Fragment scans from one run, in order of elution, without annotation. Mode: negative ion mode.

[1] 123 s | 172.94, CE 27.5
- 79.95 | 3
- 92.93 | 12
- 109.00 | 1
- 128.95 | 1
- 131.05 | 1
- 145.90 | 38
- 147.02 | 2
- 153.99 | 6
- 154.92 | 1
- 172.97 | 100

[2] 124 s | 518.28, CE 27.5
- 194.01 | 100
- 195.02 | 4

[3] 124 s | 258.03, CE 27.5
- 80.96 | 8
- 178.06 | 100
- 179.07 | 9

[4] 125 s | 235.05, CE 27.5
- 73.92 | 8
- 159.92 | 100
- 161.02 | 3
- 191.05 | 56
- 191.98 | 3

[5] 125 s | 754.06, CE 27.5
- 235.09 | 3
- 518.19 | 100

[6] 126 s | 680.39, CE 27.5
- 194.01 | 12
- 221.00 | 13
- 322.99 | 3
- 338.19 | 9
- 339.08 | 3
- 383.20 | 11
- 384.26 | 2
- 407.19 | 40
- 408.15 | 5
- 409.12 | 3
- 425.06 | 2
- 485.23 | 100
- 486.19 | 13

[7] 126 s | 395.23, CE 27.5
- 233.10 | 100

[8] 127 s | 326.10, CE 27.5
- 160.95 | 2
- 164.05 | 17
- 206.14 | 2
- 236.06 | 100
- 266.01 | 6
- 278.05 | 50
- 308.00 | 6

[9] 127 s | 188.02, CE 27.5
- 144.01 | 100

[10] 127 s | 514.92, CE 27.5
- 144.04 | 3
- 164.09 | 7
- 188.00 | 100
- 236.06 | 14
- 278.11 | 4
- 326.04 | 76

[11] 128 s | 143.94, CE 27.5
- 143.90 | 100

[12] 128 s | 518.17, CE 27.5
- 194.03 | 100
- 323.06 | 26

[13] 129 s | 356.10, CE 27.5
- 194.10 | 100

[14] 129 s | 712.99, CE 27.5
- 356.12 | 100

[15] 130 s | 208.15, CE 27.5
- 119.03 | 4
- 120.03 | 17
- 120.99 | 9
- 145.01 | 4
- 146.03 | 7
- 164.03 | 100
- 189.04 | 3
- 190.03 | 6

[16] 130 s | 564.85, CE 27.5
- 194.11 | 5
- 356.06 | 100

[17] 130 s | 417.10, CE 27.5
- 207.12 | 5
- 208.18 | 100

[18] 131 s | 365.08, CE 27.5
- 160.95 | 2
- 203.10 | 22
- 245.10 | 3
- 274.99 | 100
- 287.15 | 3
- 305.05 | 9
- 317.11 | 30
- 347.02 | 5

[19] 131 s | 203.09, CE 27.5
- 115.96 | 28
- 142.10 | 11
- 159.00 | 100
- 172.92 | 3
- 186.10 | 9

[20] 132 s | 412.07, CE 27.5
- 203.01 | 100
- 204.18 | 2
- 207.02 | 20
- 208.08 | 84

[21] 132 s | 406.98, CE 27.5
- 203.20 | 100

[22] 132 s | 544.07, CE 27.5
- 203.08 | 100

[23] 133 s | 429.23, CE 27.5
- 203.04 | 23
- 204.17 | 2
- 225.04 | 100
- 226.02 | 9
- 265.06 | 5
- 266.09 | 11
- 267.08 | 2
- 298.15 | 3
- 339.11 | 4

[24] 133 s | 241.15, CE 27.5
- 130.11 | 2
- 197.05 | 100
- 198.07 | 9

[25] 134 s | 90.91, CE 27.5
- 58.95 | 8
- 70.86 | 12
- 88.92 | 4
- 91.01 | 100

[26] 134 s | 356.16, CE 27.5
- 194.20 | 100

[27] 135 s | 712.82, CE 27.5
- 354.07 | 2
- 355.17 | 4
- 356.11 | 100
- 550.41 | 2
- 592.24 | 4

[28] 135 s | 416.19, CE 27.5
- 372.18 | 3
- 373.28 | 7
- 398.37 | 11
- 399.11 | 100
- 400.19 | 3

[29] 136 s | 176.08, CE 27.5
- 114.98 | 1
- 147.95 | 8
- 149.12 | 3
- 175.94 | 100

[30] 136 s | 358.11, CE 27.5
- 121.99 | 100
- 194.03 | 43
- 194.98 | 64
- 196.09 | 5

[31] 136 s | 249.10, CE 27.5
- 73.97 | 3
- 112.97 | 5
- 130.96 | 100
- 173.98 | 8
- 205.11 | 3

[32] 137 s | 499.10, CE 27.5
- 248.96 | 100

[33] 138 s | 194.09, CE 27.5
- 122.28 | 10
- 122.96 | 100
- 124.04 | 6
- 134.99 | 22
- 152.07 | 3
- 194.02 | 89

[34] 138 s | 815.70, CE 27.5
- 426.29 | 3
- 446.29 | 5
- 762.64 | 5
- 775.71 | 10
- 784.72 | 100
- 785.56 | 15
- 788.66 | 7
- 789.30 | 3
- 791.66 | 5
- 793.64 | 24
- 794.55 | 4
- 797.60 | 87
- 798.37 | 13
- 806.55 | 58

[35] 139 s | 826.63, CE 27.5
- 446.38 | 8
- 773.58 | 6
- 774.68 | 3
- 780.86 | 3
- 782.54 | 9
- 786.44 | 6
- 787.33 | 2
- 795.56 | 100
- 796.51 | 34
- 799.56 | 4
- 802.47 | 5
- 803.51 | 2
- 804.60 | 81
- 805.57 | 19
- 808.44 | 25
- 809.16 | 22
- 817.52 | 28
- 818.49 | 4

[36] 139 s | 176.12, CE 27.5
- 131.97 | 1
- 133.16 | 1
- 147.98 | 6
- 148.98 | 3
- 156.90 | 2
- 158.85 | 1
- 175.98 | 100

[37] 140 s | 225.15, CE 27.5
- 80.90 | 18
- 82.93 | 100
- 84.01 | 2
- 125.04 | 9
- 129.98 | 2
- 143.06 | 29
- 151.77 | 5
- 166.14 | 2
- 180.12 | 3
- 181.15 | 6
- 207.08 | 61
- 208.18 | 3

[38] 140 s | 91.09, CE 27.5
- 58.98 | 8
- 70.98 | 10
- 88.98 | 4
- 90.93 | 100

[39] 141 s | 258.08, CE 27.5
- 74.00 | 4
- 126.00 | 2
- 144.94 | 3
- 170.06 | 5
- 178.02 | 10
- 199.02 | 100
- 214.15 | 3
- 239.20 | 2
- 240.15 | 13

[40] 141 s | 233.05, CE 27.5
- 161.97 | 100
- 163.00 | 12
- 173.99 | 5
- 203.91 | 4
- 216.06 | 5
- 232.96 | 2

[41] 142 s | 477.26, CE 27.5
- 377.13 | 100
- 378.17 | 17

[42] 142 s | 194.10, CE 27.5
- 105.02 | 3
- 122.05 | 8
- 123.03 | 100
- 124.00 | 11
- 134.89 | 25
- 148.98 | 4
- 150.14 | 3
- 164.97 | 3
- 174.93 | 2
- 194.18 | 51

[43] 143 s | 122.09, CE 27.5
- 77.99 | 11
- 121.97 | 100

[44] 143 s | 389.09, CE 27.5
- 195.04 | 2
- 201.00 | 3
- 233.03 | 29
- 234.13 | 4
- 245.16 | 5
- 248.10 | 4
- 263.11 | 25
- 264.35 | 6
- 265.13 | 7
- 277.05 | 18
- 278.13 | 3
- 289.19 | 12
- 307.16 | 89
- 308.28 | 24
- 309.11 | 100
- 310.12 | 18
- 370.08 | 4
- 374.06 | 4

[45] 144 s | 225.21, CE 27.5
- 81.01 | 16
- 82.90 | 100
- 84.00 | 5
- 125.02 | 7
- 143.04 | 25
- 143.98 | 3
- 180.45 | 2
- 181.09 | 3
- 207.16 | 61
- 208.12 | 7
- 209.10 | 6

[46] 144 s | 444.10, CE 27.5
- 190.07 | 3
- 192.04 | 20
- 207.12 | 10
- 236.08 | 2
- 283.21 | 3
- 383.09 | 29
- 400.15 | 100
- 427.04 | 57

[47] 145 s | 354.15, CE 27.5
- 191.99 | 100

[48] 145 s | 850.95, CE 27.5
- 426.23 | 3
- 517.33 | 4
- 718.79 | 2
- 719.47 | 2
- 741.13 | 22
- 750.11 | 8
- 797.98 | 3
- 811.22 | 10
- 820.16 | 100
- 821.07 | 13
- 824.14 | 2
- 827.05 | 4
- 829.03 | 18
- 829.76 | 13
- 833.13 | 78
- 833.98 | 9
- 836.08 | 2
- 841.97 | 21

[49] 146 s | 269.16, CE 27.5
- 113.05 | 3
- 124.11 | 3
- 131.03 | 46
- 150.07 | 2
- 181.10 | 5
- 194.07 | 11
- 207.14 | 5
- 225.09 | 44
- 226.12 | 6
- 240.90 | 5
- 251.15 | 100
- 252.12 | 8
- 255.13 | 22

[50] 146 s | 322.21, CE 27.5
- 159.97 | 100
- 160.95 | 10

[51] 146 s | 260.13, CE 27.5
- 83.98 | 2
- 130.95 | 100
- 132.02 | 5
- 216.10 | 3

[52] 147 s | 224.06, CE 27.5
- 191.14 | 3
- 192.14 | 100

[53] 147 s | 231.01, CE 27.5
- 73.92 | 82
- 155.95 | 100
- 157.01 | 3
- 186.99 | 7
- 188.03 | 6
- 213.00 | 3

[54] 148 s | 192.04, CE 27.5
- 120.96 | 8
- 132.92 | 9
- 149.08 | 6
- 149.98 | 100
- 151.06 | 6
- 164.96 | 5
- 174.05 | 28
- 191.98 | 73

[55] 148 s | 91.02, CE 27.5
- 58.90 | 8
- 70.89 | 8
- 88.88 | 4
- 90.95 | 100

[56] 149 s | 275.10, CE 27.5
- 108.97 | 9
- 126.92 | 100
- 127.94 | 7
- 147.08 | 14
- 229.15 | 6
- 230.14 | 48
- 231.09 | 14
- 232.06 | 6
- 240.09 | 2
- 256.92 | 2

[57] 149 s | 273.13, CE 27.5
- 229.13 | 100
- 230.13 | 4

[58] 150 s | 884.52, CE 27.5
- 755.76 | 9
- 756.59 | 2
- 764.30 | 32
- 764.91 | 21
- 765.54 | 12
- 769.39 | 4
- 773.43 | 100
- 774.04 | 89
- 834.75 | 2
- 852.64 | 2
- 853.76 | 2
- 862.80 | 2
- 865.59 | 13
- 866.50 | 10

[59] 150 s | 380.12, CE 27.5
- 363.07 | 100
- 364.18 | 10

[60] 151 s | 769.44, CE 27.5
- 402.07 | 24
- 480.00 | 20
- 517.05 | 28
- 582.24 | 18
- 618.80 | 18
- 653.17 | 18
- 688.30 | 22
- 724.10 | 36
- 726.22 | 41
- 736.58 | 30
- 737.43 | 30
- 738.48 | 100
- 746.98 | 37
- 750.80 | 41
- 751.43 | 62
- 752.32 | 79
- 753.38 | 50
- 759.44 | 20

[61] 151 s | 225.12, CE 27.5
- 80.88 | 18
- 83.00 | 100
- 124.96 | 10
- 143.04 | 27
- 180.98 | 2
- 192.11 | 14
- 207.02 | 68
- 207.96 | 4
- 209.18 | 2

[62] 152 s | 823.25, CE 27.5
- 426.24 | 5
- 446.21 | 5
- 769.61 | 4
- 782.76 | 7
- 783.53 | 4
- 791.72 | 80
- 792.61 | 28
- 795.30 | 5
- 795.96 | 7
- 796.77 | 2
- 798.57 | 4
- 799.32 | 2
- 800.69 | 35
- 801.59 | 4
- 804.62 | 82
- 805.55 | 25
- 813.54 | 100
- 814.50 | 7

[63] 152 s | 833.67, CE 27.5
- 446.35 | 4
- 780.66 | 5
- 781.63 | 3
- 787.97 | 3
- 789.85 | 11
- 793.20 | 3
- 794.18 | 8
- 802.64 | 100
- 803.43 | 26
- 804.15 | 6
- 809.49 | 4
- 811.70 | 76
- 812.52 | 16
- 813.16 | 5
- 814.32 | 4
- 815.62 | 31
- 816.53 | 10
- 824.58 | 24

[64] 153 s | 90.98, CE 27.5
- 58.97 | 5
- 70.97 | 9
- 88.92 | 3
- 90.94 | 100

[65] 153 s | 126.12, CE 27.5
- 125.00 | 15
- 126.03 | 100

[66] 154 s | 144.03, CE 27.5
- 125.06 | 1
- 143.95 | 100

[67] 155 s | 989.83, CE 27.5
- 741.42 | 3
- 794.36 | 2
- 892.36 | 2
- 923.92 | 7
- 932.47 | 2
- 936.90 | 2
- 949.89 | 7
- 950.76 | 3
- 958.75 | 100
- 959.63 | 20
- 963.57 | 4
- 967.36 | 6
- 967.99 | 12
- 971.74 | 54
- 972.41 | 28
- 973.19 | 11
- 980.57 | 3

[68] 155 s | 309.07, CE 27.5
- 264.99 | 100
- 266.14 | 3

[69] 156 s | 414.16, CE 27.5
- 190.04 | 15
- 192.12 | 3
- 293.06 | 3
- 294.14 | 4
- 311.13 | 3
- 323.13 | 2
- 334.17 | 4
- 341.10 | 43
- 342.22 | 3
- 352.31 | 4
- 353.15 | 27
- 354.16 | 3
- 355.23 | 4
- 370.20 | 3
- 379.10 | 2
- 396.33 | 32
- 397.07 | 100
- 398.17 | 4

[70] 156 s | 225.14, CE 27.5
- 81.05 | 15
- 82.95 | 100
- 125.05 | 11
- 143.04 | 25
- 181.07 | 3
- 182.07 | 4
- 192.01 | 4
- 206.99 | 56
- 208.17 | 4
- 209.09 | 4

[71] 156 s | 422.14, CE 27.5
- 334.11 | 6
- 378.06 | 32
- 379.23 | 2
- 405.00 | 100
- 406.11 | 7

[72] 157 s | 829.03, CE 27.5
- 341.12 | 4
- 353.19 | 7
- 397.00 | 8
- 414.03 | 100
- 810.79 | 4

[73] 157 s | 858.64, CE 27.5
- 517.30 | 4
- 615.20 | 3
- 748.22 | 21
- 749.09 | 4
- 757.06 | 9
- 817.88 | 4
- 818.55 | 8
- 827.23 | 100
- 828.10 | 31
- 834.18 | 4
- 835.05 | 2
- 836.16 | 27
- 837.12 | 7
- 840.16 | 67
- 841.12 | 18
- 842.27 | 2
- 848.96 | 42
- 849.60 | 20

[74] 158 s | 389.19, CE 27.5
- 195.05 | 3
- 230.03 | 3
- 231.07 | 3
- 233.17 | 3
- 245.12 | 6
- 248.08 | 7
- 263.05 | 32
- 264.21 | 6
- 289.12 | 15
- 290.22 | 3
- 292.11 | 3
- 307.13 | 100
- 308.18 | 15
- 309.10 | 4
- 374.02 | 3

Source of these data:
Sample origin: Rattus norvegicus
MS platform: Thermo Q Exactive Orbitrap
Sample: method: negative mode, reversed phase C18-PFP; material: brain tissue; chromatography: Reversed phase; ACE Excel 2 C18-PFP (100 x 2.1mm, 2um)
Data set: Cocaine administration and withdrawal
